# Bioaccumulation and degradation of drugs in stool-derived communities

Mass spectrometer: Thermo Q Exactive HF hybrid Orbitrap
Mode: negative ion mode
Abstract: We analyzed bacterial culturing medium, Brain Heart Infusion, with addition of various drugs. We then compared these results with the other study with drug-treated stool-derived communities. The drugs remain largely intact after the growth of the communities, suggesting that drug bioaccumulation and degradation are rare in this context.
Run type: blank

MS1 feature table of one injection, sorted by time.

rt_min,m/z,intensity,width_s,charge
2.60,393.832,2.7e4,4,-
2.60,257.846,2.4e4,7,-
2.60,164.035,2.3e4,3,-
2.60,487.842,2.2e4,3,-
2.60,291.966,2.2e4,2,-
2.61,136.891,2.3e5,11,-
2.61,163.897,1.1e5,5,-
2.61,325.844,5.2e4,15,-
2.61,137.891,4.2e4,4,-
2.61,192.900,4.0e4,4,-
2.61,485.842,3.5e4,4,-
2.61,187.928,3.3e4,3,-
2.61,275.880,2.9e4,5,-
2.61,343.893,2.5e4,4,-
2.61,175.930,2.4e4,8,-
2.61,84.938,2.1e4,3,-
2.62,241.913,4.5e4,6,-
2.62,229.901,3.8e4,6,-
2.62,336.891,3.1e4,3,-
2.62,89.925,3.1e4,4,-
2.62,286.841,2.9e4,3,-
2.62,185.118,2.9e4,7,-
2.62,419.855,2.7e4,3,-
2.62,209.919,2.6e4,2,-
2.62,195.913,2.3e4,8,-
2.62,129.019,1.1e5,3,-
2.62,135.894,9.3e4,10,-
2.62,91.018,9.2e4,3,-
2.62,90.933,8.2e4,5,-
2.62,340.836,6.3e4,4,-
2.62,315.833,4.9e4,3,-
2.62,327.859,2.9e4,3,-
2.62,229.874,2.5e4,6,-
2.62,390.839,2.4e4,3,-
2.63,408.823,1.1e5,4,1
2.63,136.909,8.0e4,4,-
2.63,123.901,2.7e4,5,-
2.63,198.966,2.2e4,1,-
2.63,146.923,1.5e5,4,-
2.63,206.906,4.1e4,12,-
